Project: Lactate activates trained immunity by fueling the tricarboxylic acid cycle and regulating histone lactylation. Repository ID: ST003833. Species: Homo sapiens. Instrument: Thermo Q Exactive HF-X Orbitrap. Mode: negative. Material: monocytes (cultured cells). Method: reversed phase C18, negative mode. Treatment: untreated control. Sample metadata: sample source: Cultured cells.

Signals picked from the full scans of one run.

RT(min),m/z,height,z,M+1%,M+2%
3.21,227.0137,1.3e4,-,-,-
3.21,244.0288,1.2e4,-,-,-
3.21,374.0875,7.8e3,-,-,-
3.21,293.1512,6.9e3,-,-,-
3.21,206.9206,6.2e3,-,-,-
3.21,245.0968,5.5e3,-,-,-
3.21,204.9236,5.4e3,-,-,-
3.21,308.8643,5.1e3,-,-,-
3.21,218.0496,4.8e3,-,-,-
3.22,235.0221,2.5e4,1,7,9
3.22,273.0918,1.3e4,1,16,-
3.22,248.0238,4.2e3,-,-,-
3.23,204.0671,4.4e4,1,12,-
3.23,320.0452,4.7e3,-,-,-
3.24,259.0397,6.8e3,-,-,-
3.24,332.0817,6.2e3,-,-,-
3.25,222.0809,7.3e3,-,-,-
3.26,261.1248,5.9e3,-,-,-
3.26,243.1353,2.2e4,1,16,-
3.26,273.0555,4.5e3,-,-,-
3.28,310.1163,8.4e3,-,-,-
3.28,292.1195,2.9e4,-,-,-
3.28,253.0293,1.9e4,-,-,-
3.28,304.0867,4.3e3,-,-,-
3.28,196.9215,4.0e3,-,-,-
3.28,200.1297,3.8e3,-,-,-
3.29,241.1198,5.3e3,-,-,-
3.30,218.0496,9.6e3,-,-,-
3.30,292.0865,1.2e4,1,17,-
3.30,290.8936,4.8e3,-,-,-
3.31,276.0881,4.8e3,-,-,-
3.32,190.0515,6.9e3,-,-,-
3.32,186.1141,3.2e4,1,15,-
3.32,307.1240,5.9e3,-,-,-
3.32,263.0169,5.7e3,-,-,-
3.32,300.0666,4.7e3,-,-,-
3.32,340.8363,4.5e3,-,-,-
3.33,263.0677,2.9e4,1,15,-
3.33,365.1398,1.3e4,1,19,-
3.33,178.0184,8.0e3,-,-,-
3.33,257.0606,3.9e3,-,-,-
3.34,232.0289,2.3e4,-,-,-
3.34,299.0446,1.7e4,1,16,36
3.34,230.0496,1.5e4,1,14,-
3.34,220.0983,8.2e3,-,-,-
3.34,250.0759,8.2e3,-,-,-
3.34,274.0395,8.1e3,-,-,-
3.34,326.0637,6.7e3,1,22,-
3.34,171.0127,6.1e3,-,-,-
3.34,186.1141,3.8e4,1,13,-
3.34,229.1562,3.6e4,1,16,-
3.34,310.0873,7.8e3,-,-,-
3.34,228.0341,4.7e3,-,-,-
3.34,303.0662,4.0e3,-,-,-
3.35,245.0605,6.4e3,-,-,-
3.36,151.0616,4.4e3,-,-,-
3.36,304.9146,5.8e3,-,-,-
3.36,335.1256,5.2e3,-,-,-
3.36,152.0722,4.3e3,-,-,-
3.37,161.0461,3.2e4,-,-,-
3.37,212.0933,1.1e4,-,-,-
3.37,203.0025,8.8e3,-,-,-
3.37,238.0759,6.0e3,-,-,-
3.37,318.0660,5.6e3,-,-,-
3.37,238.9160,4.8e3,-,-,-
3.37,345.0406,4.4e3,-,-,-
3.38,272.8830,7.0e3,-,-,-
3.38,276.0010,6.6e3,-,-,-
3.38,220.8536,9.4e3,-,-,-
3.38,280.0865,6.6e3,-,-,-
3.38,232.1095,4.8e3,-,-,-
3.39,160.8428,4.2e4,-,-,-
3.39,218.0496,2.8e4,-,-,-
3.40,243.1241,4.8e3,-,-,-
3.41,260.0544,9.7e3,-,-,-
3.41,317.9399,5.5e3,-,-,-
3.41,237.0555,4.3e3,-,-,-
3.41,264.8821,4.0e3,-,-,-
3.41,162.8396,4.6e4,1,3,-
3.41,172.0985,1.9e4,-,-,-
3.41,196.0112,1.9e4,-,-,-
3.41,290.0708,1.2e4,-,-,-
3.41,249.0996,5.4e3,-,-,-
3.41,194.0463,5.3e3,-,-,-
3.42,170.8338,4.4e3,-,-,-
3.43,369.1345,7.6e3,-,-,-
3.44,172.0985,2.3e4,1,12,-
3.44,278.0708,1.6e4,1,15,-
3.44,208.0619,1.0e4,-,-,-
3.44,196.8948,7.0e3,-,-,-
3.44,273.0554,6.2e3,-,-,-
3.45,208.9350,2.0e4,-,-,-
3.45,296.1144,7.7e3,1,15,-
3.45,220.0289,6.9e3,-,-,-
3.45,256.1307,5.7e3,-,-,-
3.45,247.0285,5.4e3,-,-,-
3.45,151.0616,5.0e3,-,-,-
3.45,215.0024,4.5e3,-,-,-
3.45,194.0827,5.4e3,-,-,-
3.46,355.0249,1.1e4,-,-,-
3.47,197.0823,5.0e3,-,-,-
3.48,246.0444,1.3e4,-,-,-
3.48,331.1304,9.4e3,1,20,-
3.48,274.0758,9.1e3,-,-,-
3.48,242.9438,8.1e3,-,-,-
3.48,266.0978,5.5e3,-,-,-
3.48,244.0288,4.2e3,-,-,-
3.50,151.0266,5.8e4,-,-,-
3.50,160.8425,4.8e4,-,-,-
3.50,265.0945,4.3e4,-,-,-
3.51,226.1201,2.7e4,1,11,-
3.51,283.0826,2.1e4,1,15,-
3.51,332.1180,8.4e3,1,22,-
3.51,170.8714,6.7e3,-,-,-
3.51,393.0374,3.9e3,-,-,-
3.51,262.0393,4.8e3,-,-,-
3.51,170.0827,4.5e3,-,-,-
3.51,232.8795,4.1e3,-,-,-
3.52,276.0550,3.9e3,-,-,-
3.53,348.1129,2.7e4,1,18,-
3.53,212.0027,2.1e4,1,8,-
3.53,190.8983,1.8e4,-,-,-
3.53,192.8953,1.1e4,-,-,-
3.53,175.9599,5.9e3,-,-,-
3.53,274.9234,5.8e4,1,8,54
3.53,272.9263,5.1e4,1,6,-
3.53,299.9455,1.1e4,-,-,-
3.53,340.9236,8.4e3,1,35,91
3.53,238.9468,7.9e3,-,-,-
3.53,278.9175,6.6e3,-,-,-
3.53,224.0424,6.5e3,-,-,-
3.53,151.0616,4.6e3,-,-,-
3.53,302.0709,4.2e3,-,-,-
3.54,161.0460,2.9e4,-,-,-
3.54,230.0495,1.2e4,-,-,-
3.54,301.9425,9.7e3,-,-,-
3.54,163.0405,8.3e3,-,-,-
3.54,236.9497,7.3e3,-,-,-
3.54,266.0706,6.1e3,-,-,-
3.54,153.0310,6.0e3,-,-,-
3.55,300.1933,1.5e4,1,16,-
3.55,188.9944,6.7e3,-,-,-
3.55,339.1667,5.3e3,-,-,-
3.55,153.0198,1.5e4,-,-,-
3.56,294.0848,4.0e4,1,12,-
3.56,248.0792,3.1e4,1,14,-
3.56,284.0559,1.6e4,1,17,37
3.56,300.9212,3.8e3,-,-,-
3.57,261.1281,4.8e3,-,-,-
3.57,302.9183,4.1e3,-,-,-
3.57,162.8396,4.9e4,-,-,-
3.57,241.9111,5.0e3,-,-,-
3.57,292.8919,4.8e3,-,-,-
3.57,172.8683,4.4e3,-,-,-
3.58,260.0600,9.6e3,-,-,-
3.59,180.9001,1.2e4,-,-,-
3.59,242.0496,1.5e4,1,20,14
3.59,273.0553,6.5e3,-,-,-
3.60,161.0460,3.1e4,-,-,-
3.60,244.0651,2.6e4,1,10,4
3.60,160.0408,8.0e3,-,-,-
3.60,346.0972,7.7e3,-,-,-
3.60,228.0340,6.0e3,-,-,-
3.60,232.9182,3.9e3,-,-,-
3.61,182.8971,4.4e3,-,-,-
3.61,280.0864,8.1e3,-,-,-
3.61,163.0518,4.3e3,-,-,-
3.62,262.0757,1.6e4,1,11,-
3.62,288.0915,1.4e4,-,-,-
3.62,234.0445,8.0e3,-,-,-
3.62,258.9162,6.3e3,-,-,-
3.62,273.1571,6.2e3,-,-,-
3.62,303.0661,4.4e3,-,-,-
3.63,227.1405,2.5e4,-,-,-
3.63,201.1137,1.7e4,-,-,-
3.63,191.9953,5.7e3,-,-,-
3.63,230.8824,1.1e4,-,-,-
3.64,184.0983,4.4e4,-,-,-
3.65,182.0939,5.6e3,-,-,-
3.65,318.0658,3.8e3,-,-,-
3.65,160.8425,4.9e4,-,-,-
3.65,151.0616,4.4e3,-,-,-
3.65,234.0809,4.0e3,-,-,-
3.66,194.0939,3.5e4,1,10,-
3.67,248.0601,1.3e4,1,9,-
3.67,356.0820,5.4e3,-,-,-
3.67,271.9244,3.8e3,-,-,-
3.68,183.0052,1.6e4,-,-,-
3.68,244.9054,1.4e4,-,-,-
3.68,162.8396,4.7e4,1,3,-
3.68,232.9184,3.4e4,1,5,93
3.68,242.9083,2.6e4,-,-,-
3.68,269.9274,1.1e4,-,-,-
3.68,267.9303,1.1e4,-,-,-
3.68,236.9125,9.9e3,-,-,-
3.68,287.0235,6.5e3,-,-,-
3.68,309.0589,6.1e3,-,-,-
3.68,322.0609,5.8e3,-,-,-
3.68,276.0915,5.4e3,-,-,-
3.68,183.0667,3.8e3,-,-,-
